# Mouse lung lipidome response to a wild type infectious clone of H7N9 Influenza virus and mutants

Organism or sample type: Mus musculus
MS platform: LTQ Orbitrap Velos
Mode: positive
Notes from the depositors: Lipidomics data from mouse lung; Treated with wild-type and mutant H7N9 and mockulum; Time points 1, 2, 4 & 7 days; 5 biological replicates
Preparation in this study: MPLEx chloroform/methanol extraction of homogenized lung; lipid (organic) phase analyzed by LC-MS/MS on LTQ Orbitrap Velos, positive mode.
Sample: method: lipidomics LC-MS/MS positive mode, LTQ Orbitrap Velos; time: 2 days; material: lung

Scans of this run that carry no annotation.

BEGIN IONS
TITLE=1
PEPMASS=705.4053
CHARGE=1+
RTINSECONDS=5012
184.0378 3
259.0023 57
469.3272 100
573.3926 4
575.4786 7
579.3967 17
617.4934 4
631.5712 7
645.4478 11
687.4478 24
688.4843 6
END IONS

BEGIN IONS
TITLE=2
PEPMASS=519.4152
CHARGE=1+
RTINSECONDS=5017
281.0739 9
387.2721 13
420.3496 12
443.3292 10
445.3305 12
457.4467 11
459.4256 24
460.4756 11
461.4156 29
483.4603 13
500.4926 10
501.4633 100
502.3229 20
503.1706 17
END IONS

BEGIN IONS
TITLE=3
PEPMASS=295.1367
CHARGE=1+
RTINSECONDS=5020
123.0583 10
137.0519 4
149.0929 7
151.1641 5
179.1765 6
221.1615 4
235.0516 15
237.0335 100
249.1344 7
253.1539 8
259.2324 15
267.1642 7
277.1339 99
278.1286 7
END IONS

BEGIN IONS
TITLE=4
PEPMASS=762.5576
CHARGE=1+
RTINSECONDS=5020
100.1124 100
184.0735 66
185.0772 4
495.2672 8
551.3289 14
607.3928 11
663.4551 4
END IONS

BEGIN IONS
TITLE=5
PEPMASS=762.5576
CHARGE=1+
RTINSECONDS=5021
183.9661 15
607.4196 7
662.7444 3
663.4752 100
743.9290 3
744.8687 8
745.6881 3
END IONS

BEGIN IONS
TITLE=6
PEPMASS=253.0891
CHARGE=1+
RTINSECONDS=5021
100.1123 6
108.9268 68
109.1014 4
116.9684 8
123.0808 4
126.9374 15
132.9632 20
150.9737 6
168.9843 100
179.0681 5
195.0363 7
195.1007 5
211.0311 21
235.1669 4
END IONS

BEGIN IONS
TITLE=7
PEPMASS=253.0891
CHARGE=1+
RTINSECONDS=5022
123.0499 5
169.0191 7
178.9950 6
193.0949 17
194.9533 15
207.2196 8
210.9637 100
217.1926 7
225.1863 4
235.0952 51
236.1017 5
END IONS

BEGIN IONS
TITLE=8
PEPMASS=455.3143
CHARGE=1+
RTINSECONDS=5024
209.1758 12
267.1467 13
315.2406 17
323.2067 14
325.2078 26
329.0901 16
341.2730 10
381.2168 17
395.2334 23
397.2970 19
420.2927 11
437.3397 100
438.3874 42
446.9327 10
END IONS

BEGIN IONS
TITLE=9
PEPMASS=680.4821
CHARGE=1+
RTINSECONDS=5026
568.4255 4
581.5646 3
606.5677 6
620.4978 8
622.4281 6
623.5403 4
624.3734 28
626.9569 14
635.6181 6
636.5660 4
644.8098 5
645.9048 4
662.4928 100
663.5810 35
END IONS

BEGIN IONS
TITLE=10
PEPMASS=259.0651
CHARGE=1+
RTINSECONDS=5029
123.1563 8
157.0514 13
159.1769 8
160.0350 6
175.1336 9
185.1864 8
199.1484 36
200.1454 12
201.1468 26
213.2251 13
217.0891 48
230.2388 5
241.2518 100
242.2085 31
END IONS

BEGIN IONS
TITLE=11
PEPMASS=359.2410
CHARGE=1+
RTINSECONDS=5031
123.0727 16
177.1896 12
211.0474 17
229.2147 14
269.1070 15
271.1389 27
285.1252 22
299.0817 28
300.0632 13
303.1628 12
313.2106 18
317.2548 14
341.2740 100
342.2144 43
END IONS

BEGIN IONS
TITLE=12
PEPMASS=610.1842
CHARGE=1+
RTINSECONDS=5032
149.0450 46
167.0556 10
221.0845 57
225.0430 8
239.0950 25
266.9992 14
281.0516 34
283.2637 23
285.0099 100
299.0621 42
344.9769 18
355.0702 93
400.9843 29
418.9961 14
END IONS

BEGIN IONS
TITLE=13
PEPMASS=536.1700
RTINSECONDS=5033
100.1123 6
149.0450 50
167.0556 10
221.0846 12
223.0638 11
281.0516 74
299.0622 100
341.0185 11
344.9768 17
359.0292 16
415.0371 56
417.8575 14
476.8708 23
503.1075 6
END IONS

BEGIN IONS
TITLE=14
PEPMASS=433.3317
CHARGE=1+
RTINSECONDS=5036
85.1041 30
99.0611 14
127.0521 57
141.0328 64
148.9575 18
210.9933 7
275.0686 100
289.0736 90
293.1505 31
307.1656 26
318.9095 8
320.9242 44
322.8932 32
415.3444 20
END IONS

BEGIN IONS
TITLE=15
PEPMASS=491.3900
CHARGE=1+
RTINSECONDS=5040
391.3231 10
392.3083 6
403.2310 21
417.3289 11
429.4669 7
431.3443 31
433.4892 8
435.1925 21
445.4215 6
449.7367 11
455.3659 15
473.3758 100
474.2215 21
482.7387 17
END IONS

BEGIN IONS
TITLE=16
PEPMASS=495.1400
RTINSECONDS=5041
259.0652 100
383.1414 7
439.2036 23
END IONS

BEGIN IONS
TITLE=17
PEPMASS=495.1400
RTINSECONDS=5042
259.0468 100
435.1527 5
439.2184 33
476.4639 5
477.4143 11
END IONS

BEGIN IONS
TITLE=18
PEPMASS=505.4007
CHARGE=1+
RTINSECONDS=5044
209.0455 9
269.1665 9
281.1462 10
327.1368 7
335.2559 7
361.3324 10
405.2401 10
417.3635 13
429.3252 8
445.3869 26
447.2024 15
487.4164 100
488.3637 22
497.0445 12
END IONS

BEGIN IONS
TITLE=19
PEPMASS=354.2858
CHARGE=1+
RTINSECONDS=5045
103.0566 100
175.0369 70
336.4050 8
337.2138 33
END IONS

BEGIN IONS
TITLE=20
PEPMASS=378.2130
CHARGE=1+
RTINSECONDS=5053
97.1016 18
98.9824 15
115.0453 9
123.1187 10
137.1602 9
141.1045 11
318.2643 32
319.1984 22
320.2730 17
342.3727 8
343.1699 15
359.3267 14
360.2619 100
361.2662 41
END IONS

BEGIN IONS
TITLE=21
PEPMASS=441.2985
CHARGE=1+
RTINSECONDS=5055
251.1395 6
269.2343 7
283.2227 11
309.2039 8
311.1566 8
315.1323 9
353.1973 7
367.2374 8
381.1558 21
383.2395 5
395.4262 6
423.3054 34
424.3363 15
441.2997 100
END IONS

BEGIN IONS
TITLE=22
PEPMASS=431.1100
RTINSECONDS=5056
98.9845 100
208.9535 31
210.9506 16
316.9265 6
320.9201 5
343.0166 4
361.0272 7
END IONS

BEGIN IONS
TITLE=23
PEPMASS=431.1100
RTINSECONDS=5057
208.9454 12
210.9279 7
237.0292 44
318.8766 56
319.9580 5
320.8546 100
321.8687 5
341.0101 3
343.0891 21
357.2161 4
371.0333 6
412.3747 4
413.2278 19
414.1443 4
END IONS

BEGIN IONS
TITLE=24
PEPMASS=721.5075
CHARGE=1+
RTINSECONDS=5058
109.8564 5
123.0423 8
181.0833 7
184.0735 100
185.0765 11
259.8577 5
305.0584 5
409.6679 4
465.7222 5
547.5233 5
590.2772 6
604.7997 6
696.7261 7
END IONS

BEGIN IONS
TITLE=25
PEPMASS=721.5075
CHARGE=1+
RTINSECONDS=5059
183.9680 56
437.3665 20
475.3284 31
483.3728 20
597.4894 29
607.4795 19
623.2212 31
647.5009 29
661.4514 75
663.5715 19
685.5669 17
702.8698 34
703.5980 100
704.7102 38
END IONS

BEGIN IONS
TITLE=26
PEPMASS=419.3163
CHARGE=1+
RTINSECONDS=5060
113.0665 4
127.0583 58
141.1390 4
148.9762 12
261.1002 9
275.0848 100
289.2101 6
293.1310 28
345.2439 4
359.1033 4
361.2988 4
363.2877 5
377.1744 6
401.3287 20
END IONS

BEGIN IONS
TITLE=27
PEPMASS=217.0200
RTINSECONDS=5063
111.0596 5
115.0879 7
135.0594 8
139.1021 5
147.1476 14
155.0106 37
157.0882 100
157.9808 25
161.1284 8
173.0954 46
175.1395 24
176.0118 55
199.0543 97
199.9707 7
END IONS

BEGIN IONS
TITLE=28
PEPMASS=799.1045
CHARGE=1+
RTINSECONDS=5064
184.0527 13
429.1578 18
523.3337 13
605.0135 22
711.6250 15
725.5183 15
739.5518 100
740.7252 26
741.7926 15
753.7681 14
755.7006 23
763.7303 17
780.8102 62
781.7260 96
END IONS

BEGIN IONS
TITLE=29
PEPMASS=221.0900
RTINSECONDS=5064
102.9526 3
104.9683 8
116.9683 5
118.9839 72
132.9995 4
160.9269 3
161.0308 49
179.0415 16
221.0881 100
END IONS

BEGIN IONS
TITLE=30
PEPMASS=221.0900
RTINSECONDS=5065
109.1218 5
118.9914 4
121.1028 5
124.9703 6
133.1009 5
149.1516 5
161.1166 33
163.1506 19
165.1905 9
175.1525 14
179.1202 23
179.9583 7
193.1789 12
203.1439 100
END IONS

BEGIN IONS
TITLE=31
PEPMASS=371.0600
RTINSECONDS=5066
116.9684 15
195.0363 100
268.9505 8
310.9978 11
329.0084 11
353.0444 4
371.0554 5
END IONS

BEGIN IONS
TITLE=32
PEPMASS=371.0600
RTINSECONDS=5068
129.0169 25
147.0021 28
194.9843 18
241.1091 34
259.1276 100
268.2283 11
283.1292 8
294.9890 12
311.0863 13
313.1498 7
329.0081 80
352.3408 11
353.2000 49
355.0741 63
END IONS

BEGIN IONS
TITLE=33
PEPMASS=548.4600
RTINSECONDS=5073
305.1923 10
418.3399 11
448.4823 14
449.3591 30
461.3085 11
474.4547 13
475.4753 21
488.4593 16
489.2968 17
490.2141 17
491.1384 11
513.3239 10
530.4067 100
531.3951 43
END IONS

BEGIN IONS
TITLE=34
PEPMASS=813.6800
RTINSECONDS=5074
184.0074 100
619.0353 3
627.5624 4
628.5953 18
651.5732 3
673.5199 4
753.7332 10
754.7183 9
755.7700 8
756.6852 4
795.6753 51
796.6796 11
END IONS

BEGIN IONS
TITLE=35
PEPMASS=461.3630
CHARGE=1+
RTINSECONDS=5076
100.1124 9
123.0414 3
149.0235 100
167.0340 4
255.1214 10
269.1346 4
329.1567 4
387.1719 10
389.2498 4
END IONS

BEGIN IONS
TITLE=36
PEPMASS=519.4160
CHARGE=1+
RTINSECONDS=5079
255.1007 9
313.1266 10
387.1817 13
420.3811 10
431.2842 9
445.2144 15
459.3531 29
461.3497 21
473.4412 12
483.5402 11
500.4998 11
501.4636 100
502.4429 13
503.3125 11
END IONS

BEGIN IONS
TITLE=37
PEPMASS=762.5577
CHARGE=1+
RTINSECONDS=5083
100.1124 100
184.0735 75
185.0774 3
495.2663 7
551.3286 15
607.3917 11
END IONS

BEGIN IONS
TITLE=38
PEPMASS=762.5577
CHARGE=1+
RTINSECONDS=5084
183.9588 16
607.4427 8
663.4553 100
744.7560 7
END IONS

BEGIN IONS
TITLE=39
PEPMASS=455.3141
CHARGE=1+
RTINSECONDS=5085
267.0743 16
281.1397 16
315.1569 29
323.2406 15
325.1472 34
329.1305 33
367.2477 21
381.2278 24
395.1814 53
397.3181 23
399.3466 16
413.4200 13
437.2932 100
438.3511 48
END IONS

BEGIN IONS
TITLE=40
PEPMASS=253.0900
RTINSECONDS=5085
100.1124 6
108.9267 45
116.9682 5
126.9374 12
132.9631 16
150.9737 4
168.9842 100
179.0680 5
195.0360 6
195.1011 3
211.0310 24
235.1674 4
END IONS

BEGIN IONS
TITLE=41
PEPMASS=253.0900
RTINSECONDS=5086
59.0871 9
123.1242 3
151.1412 5
168.8972 9
179.1093 5
192.9679 19
195.0742 16
197.0563 5
207.1785 7
210.2530 4
211.0084 100
217.1978 12
235.1488 60
END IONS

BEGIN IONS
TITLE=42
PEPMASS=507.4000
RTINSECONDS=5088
335.3043 6
419.1928 8
420.2825 5
433.2749 7
445.4869 7
447.2957 25
448.3092 15
449.2131 17
450.0799 18
461.5039 12
462.3796 42
471.3753 13
489.3949 100
490.2655 13
END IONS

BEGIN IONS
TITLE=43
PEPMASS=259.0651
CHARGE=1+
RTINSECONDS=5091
137.0402 6
139.0390 8
149.0026 10
151.0624 5
156.9691 26
185.0496 6
198.1831 8
199.0845 31
203.1335 15
217.0274 72
227.2394 8
231.2740 11
241.0791 100
242.0672 48
END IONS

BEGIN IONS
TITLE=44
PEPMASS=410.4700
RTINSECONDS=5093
164.0695 6
216.9335 100
280.2977 8
311.2181 7
350.2678 25
351.1620 7
352.2494 9
353.1719 8
365.3206 8
369.1449 9
374.2633 11
375.2625 10
392.2703 81
393.1821 49
END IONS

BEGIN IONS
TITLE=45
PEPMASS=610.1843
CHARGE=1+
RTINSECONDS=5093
100.1123 5
149.0450 17
221.0845 26
239.0948 13
266.9992 5
281.0514 16
283.2634 9
285.0100 31
299.0622 20
344.9766 5
355.0702 100
400.9854 11
415.0370 9
418.9964 6
END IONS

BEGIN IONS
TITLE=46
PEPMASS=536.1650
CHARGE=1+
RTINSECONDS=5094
149.0451 73
167.0556 15
221.0845 12
223.0637 10
225.0432 8
281.0516 77
299.0622 100
326.9659 9
341.0186 10
344.9767 36
358.8445 11
359.0289 12
415.0376 18
417.8577 28
END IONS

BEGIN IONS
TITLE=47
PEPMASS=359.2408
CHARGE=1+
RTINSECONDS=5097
123.0448 12
197.1232 8
211.0264 12
229.0988 9
268.9031 8
271.0193 22
285.1127 11
299.0388 36
301.1597 12
303.0818 8
315.2842 10
317.1850 10
341.1874 100
342.2192 30
END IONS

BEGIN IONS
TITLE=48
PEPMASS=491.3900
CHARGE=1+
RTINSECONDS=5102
333.0732 7
391.3087 11
392.2258 8
403.2807 20
417.2411 16
431.2888 32
431.9731 9
433.3155 15
435.0743 14
445.3864 6
449.8217 9
455.2621 13
473.3682 100
474.3248 17
END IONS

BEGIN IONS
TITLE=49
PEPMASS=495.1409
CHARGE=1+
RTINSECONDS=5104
259.0653 100
327.0780 4
383.1411 16
439.2039 28
END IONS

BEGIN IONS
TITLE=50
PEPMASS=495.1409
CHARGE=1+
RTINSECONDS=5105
258.9865 100
259.7401 4
435.3147 5
439.1987 31
476.5211 4
477.3707 8
END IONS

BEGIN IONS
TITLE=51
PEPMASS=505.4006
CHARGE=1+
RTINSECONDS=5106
311.1083 11
333.2623 7
389.3749 10
416.8153 7
417.4459 8
445.3643 34
446.8471 20
447.7013 8
463.3257 9
469.3895 14
470.4419 8
487.5053 100
488.4275 21
497.2847 29
END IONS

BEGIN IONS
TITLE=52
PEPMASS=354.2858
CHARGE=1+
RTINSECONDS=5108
103.0491 100
175.0254 65
336.3579 7
337.1737 30
END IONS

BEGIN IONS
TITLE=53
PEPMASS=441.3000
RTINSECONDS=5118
259.0840 7
269.1242 11
283.1239 14
287.2405 6
309.0967 6
311.1834 11
315.1910 8
325.2073 6
367.2362 9
381.2302 13
395.3981 6
423.2707 31
424.3606 15
441.3042 100
END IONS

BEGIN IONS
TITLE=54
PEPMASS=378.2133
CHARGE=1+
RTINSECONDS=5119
97.0891 20
99.0093 12
101.0497 9
115.0828 11
123.1178 20
248.1258 22
318.1622 28
320.2172 15
321.1136 9
342.3782 9
343.1800 16
359.2663 13
360.1959 100
361.2075 70
END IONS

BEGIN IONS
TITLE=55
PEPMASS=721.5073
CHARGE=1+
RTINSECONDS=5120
123.0419 9
127.0602 6
164.8412 6
168.9363 5
184.0735 100
185.0775 14
280.1513 6
410.6519 7
485.2811 6
619.1578 6
619.8765 7
623.5103 6
666.4784 6
684.3382 6
END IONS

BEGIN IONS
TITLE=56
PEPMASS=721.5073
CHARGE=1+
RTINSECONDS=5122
184.0074 27
475.4369 21
485.3322 25
547.5030 15
561.4459 22
589.4022 21
631.7183 13
647.3778 23
661.4652 76
662.8358 16
663.6841 18
702.6927 14
703.6709 100
704.6097 23
END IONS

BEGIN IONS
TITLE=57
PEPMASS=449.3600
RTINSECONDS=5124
85.1017 21
99.0959 16
100.0608 11
141.0893 72
142.0663 55
143.1454 12
289.0433 30
290.1285 100
291.1246 88
307.2644 10
308.2059 23
309.1936 35
389.2814 33
431.3038 67
END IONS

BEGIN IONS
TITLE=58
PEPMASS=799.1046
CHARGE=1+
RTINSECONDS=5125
184.0366 16
605.2172 21
657.6385 11
711.5391 12
725.5365 15
738.1010 12
739.5940 100
740.6006 24
741.6271 21
755.6455 23
756.8213 19
762.8849 14
780.7860 60
781.6697 75
END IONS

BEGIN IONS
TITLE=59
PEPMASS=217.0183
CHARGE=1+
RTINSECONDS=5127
115.0423 13
121.0586 8
129.0860 9
147.0284 9
155.0359 19
157.0294 100
158.0130 16
173.0712 61
174.9805 22
175.9979 35
184.9134 5
189.2375 6
199.0327 72
200.0843 10
END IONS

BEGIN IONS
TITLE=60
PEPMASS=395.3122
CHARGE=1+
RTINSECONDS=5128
123.1067 12
125.0971 8
151.1499 12
165.1511 9
179.1554 9
193.1061 13
279.1850 7
307.2403 11
335.1693 39
337.2894 12
349.2917 13
359.3982 18
377.2959 100
378.2780 16
END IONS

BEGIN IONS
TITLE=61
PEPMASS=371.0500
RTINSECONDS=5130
116.9683 15
195.0362 100
268.9502 8
310.9975 10
329.0081 11
353.0444 4
371.0554 5
END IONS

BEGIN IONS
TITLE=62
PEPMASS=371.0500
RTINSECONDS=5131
128.9714 27
147.0070 21
194.9774 21
241.0503 27
259.1059 78
268.1738 11
294.9715 14
310.3514 7
311.1665 15
328.9607 100
352.3356 9
353.1071 42
354.1799 9
355.0429 49
END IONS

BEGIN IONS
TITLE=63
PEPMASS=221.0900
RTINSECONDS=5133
102.9527 3
104.9684 7
116.9684 4
118.9841 60
132.9997 4
160.9271 3
161.0310 45
179.0416 15
221.0884 100
END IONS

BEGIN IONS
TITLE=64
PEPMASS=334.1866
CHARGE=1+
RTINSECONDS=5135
97.1196 36
100.9996 35
113.0943 29
115.0700 29
141.0628 16
149.0515 21
167.1141 28
169.1200 24
171.0726 36
204.0746 15
274.0857 27
299.1136 34
316.1304 92
317.1512 100
END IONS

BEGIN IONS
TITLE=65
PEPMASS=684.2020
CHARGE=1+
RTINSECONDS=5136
149.0451 28
167.0558 7
221.0846 34
223.0640 6
225.0431 31
239.0949 15
281.0515 11
285.0099 21
299.0625 17
341.0184 59
355.0703 56
359.0292 100
400.9857 10
429.0891 29
END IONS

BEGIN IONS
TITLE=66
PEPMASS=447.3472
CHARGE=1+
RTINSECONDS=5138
85.1034 18
99.0939 16
141.0527 65
148.9487 5
289.0458 100
307.1484 31
END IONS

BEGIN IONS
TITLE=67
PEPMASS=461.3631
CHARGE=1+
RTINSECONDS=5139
100.1125 7
101.1159 3
149.0233 100
181.0842 4
255.1206 12
269.1359 4
387.1703 10
END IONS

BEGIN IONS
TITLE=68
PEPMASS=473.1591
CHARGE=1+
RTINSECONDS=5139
103.0755 18
116.9683 17
123.0420 7
195.0360 100
209.0787 9
237.0829 38
255.1205 9
267.1200 12
281.1374 6
296.9430 11
313.1625 6
341.1560 7
361.1569 14
417.2182 19
END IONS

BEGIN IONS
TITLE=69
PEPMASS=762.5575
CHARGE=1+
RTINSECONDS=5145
100.1124 100
184.0735 77
185.0771 3
495.2663 7
551.3289 15
607.3919 11
END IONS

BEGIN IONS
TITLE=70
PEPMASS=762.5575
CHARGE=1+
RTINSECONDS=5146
183.9615 15
607.4314 7
663.4536 100
744.7764 8
745.8085 4
END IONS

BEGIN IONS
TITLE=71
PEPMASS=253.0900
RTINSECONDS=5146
100.1123 5
108.9268 43
116.9684 5
126.9374 11
132.9632 15
150.9740 4
168.9843 100
179.0683 4
195.0361 6
195.1005 4
211.0312 22
235.1670 3
END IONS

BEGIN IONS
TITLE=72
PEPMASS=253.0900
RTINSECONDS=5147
111.0693 3
123.0374 3
165.1142 3
168.9691 6
175.1393 4
177.0931 4
179.1040 4
193.0141 15
194.9692 16
210.9557 100
217.1675 8
225.1903 3
235.1261 54
END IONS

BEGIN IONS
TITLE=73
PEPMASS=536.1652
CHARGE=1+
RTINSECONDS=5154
149.0451 54
167.0557 11
221.0846 12
223.0638 10
239.0953 7
281.0517 77
299.0624 100
326.9662 6
341.0183 11
344.9769 23
359.0293 15
415.0375 45
417.8581 15
476.8716 14
END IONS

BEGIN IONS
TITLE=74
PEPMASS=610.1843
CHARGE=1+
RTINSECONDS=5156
149.0451 45
167.0553 9
221.0845 58
239.0952 26
266.9994 16
281.0515 33
283.2636 28
285.0100 100
299.0622 44
344.9764 15
355.0702 89
400.9850 25
415.0378 8
418.9958 17
END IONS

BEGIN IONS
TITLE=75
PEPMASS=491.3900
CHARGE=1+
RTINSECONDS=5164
255.1913 6
345.2314 6
391.6554 6
403.3264 16
417.1872 9
431.3576 30
433.4179 15
435.1928 15
436.2149 7
445.3038 9
450.0634 10
455.3019 12
473.3930 100
474.4304 17
END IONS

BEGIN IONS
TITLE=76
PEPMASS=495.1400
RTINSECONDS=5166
259.0652 100
383.1407 5
439.2036 17
END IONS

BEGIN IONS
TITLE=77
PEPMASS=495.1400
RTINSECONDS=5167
259.0588 100
435.2951 4
439.1979 24
476.4344 4
477.3802 10
END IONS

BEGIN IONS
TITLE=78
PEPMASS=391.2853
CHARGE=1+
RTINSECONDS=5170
113.0674 34
148.9465 93
166.9683 23
260.9923 23
279.0912 100
373.2713 11
END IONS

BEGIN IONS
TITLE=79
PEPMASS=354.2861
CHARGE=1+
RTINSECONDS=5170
103.0513 100
175.0499 71
336.4019 8
337.2080 32
END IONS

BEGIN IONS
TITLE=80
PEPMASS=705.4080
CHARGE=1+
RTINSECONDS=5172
123.0419 5
149.8410 4
181.0837 7
184.0735 33
195.0981 6
253.1377 4
255.1204 5
259.0653 100
300.0107 4
327.0738 4
453.2183 10
469.3293 30
579.3619 13
685.2421 4
END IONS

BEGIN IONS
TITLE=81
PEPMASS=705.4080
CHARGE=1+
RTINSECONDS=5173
183.9808 5
258.9773 66
469.3234 100
470.5182 3
559.4445 3
579.4235 13
617.5305 5
631.4141 4
645.5391 14
647.4750 6
659.4087 3
686.6810 4
687.6317 16
688.5819 5
END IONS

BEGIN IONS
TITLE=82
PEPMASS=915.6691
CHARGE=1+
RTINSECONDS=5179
469.3344 100
470.0163 5
483.4276 3
855.7009 15
857.6774 3
897.6479 19
END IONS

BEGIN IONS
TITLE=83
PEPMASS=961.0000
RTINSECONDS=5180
323.2130 10
661.5378 21
688.7594 10
756.3896 19
780.7582 11
857.2971 10
900.7299 23
903.0033 29
925.3469 15
926.1339 23
930.9376 10
942.9645 75
943.9303 100
944.5582 12
END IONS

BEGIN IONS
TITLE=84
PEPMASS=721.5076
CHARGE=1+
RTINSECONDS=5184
184.0987 21
491.4148 29
531.5344 18
591.5762 20
595.4214 20
605.4949 21
619.4978 18
633.2650 41
647.4165 21
661.4620 79
663.3103 29
702.9984 37
703.6818 100
704.7211 29
END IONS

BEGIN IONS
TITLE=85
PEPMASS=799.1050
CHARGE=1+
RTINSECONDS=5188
183.9632 33
429.1844 16
524.6160 20
605.3441 15
711.7740 19
738.9027 31
739.6390 86
740.6407 29
741.6013 36
755.5415 36
763.8163 18
780.7319 81
781.7460 100
782.6119 18
END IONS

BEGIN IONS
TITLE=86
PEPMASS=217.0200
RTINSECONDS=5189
99.1274 6
111.1297 8
147.0850 10
155.0949 57
157.0596 85
158.0553 20
159.1668 13
161.0348 9
173.0352 62
174.9924 21
175.9290 57
183.1276 15
185.1364 31
199.0602 100
END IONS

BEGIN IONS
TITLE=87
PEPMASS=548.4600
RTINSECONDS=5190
305.2020 22
306.2160 15
418.2071 23
449.4132 31
474.4026 14
475.4583 33
488.4129 22
489.4056 24
490.3023 22
491.0957 13
512.5024 18
513.4150 17
530.3862 100
531.3500 86
END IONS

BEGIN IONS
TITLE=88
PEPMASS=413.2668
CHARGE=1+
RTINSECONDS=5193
129.0744 9
209.0883 10
255.1369 26
269.2504 23
281.1521 10
283.1818 14
301.1443 100
325.1986 10
339.1737 11
353.2512 20
371.0694 49
377.3467 14
395.2721 63
396.3143 14
END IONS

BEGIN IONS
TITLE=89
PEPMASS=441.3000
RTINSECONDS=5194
237.0504 15
259.0816 13
269.1406 26
283.1722 30
309.2296 24
311.0496 24
315.1949 22
367.2675 17
381.2384 43
383.2444 12
395.3396 13
405.2874 15
423.4169 100
424.3388 40
END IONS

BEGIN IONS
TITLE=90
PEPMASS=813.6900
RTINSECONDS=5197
183.9860 100
628.6309 18
673.5774 9
683.5477 4
728.4102 5
739.6133 5
751.7499 4
753.5496 9
754.5203 5
755.7570 12
756.7542 6
794.7205 6
795.7004 50
796.6562 10
END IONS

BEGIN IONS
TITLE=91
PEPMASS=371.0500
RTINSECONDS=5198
129.0300 26
146.9992 24
195.0642 30
241.1513 37
259.1207 92
268.2718 10
283.1992 7
295.0195 11
311.1513 18
328.9977 100
352.2652 9
353.2318 50
354.2027 9
355.0510 51
END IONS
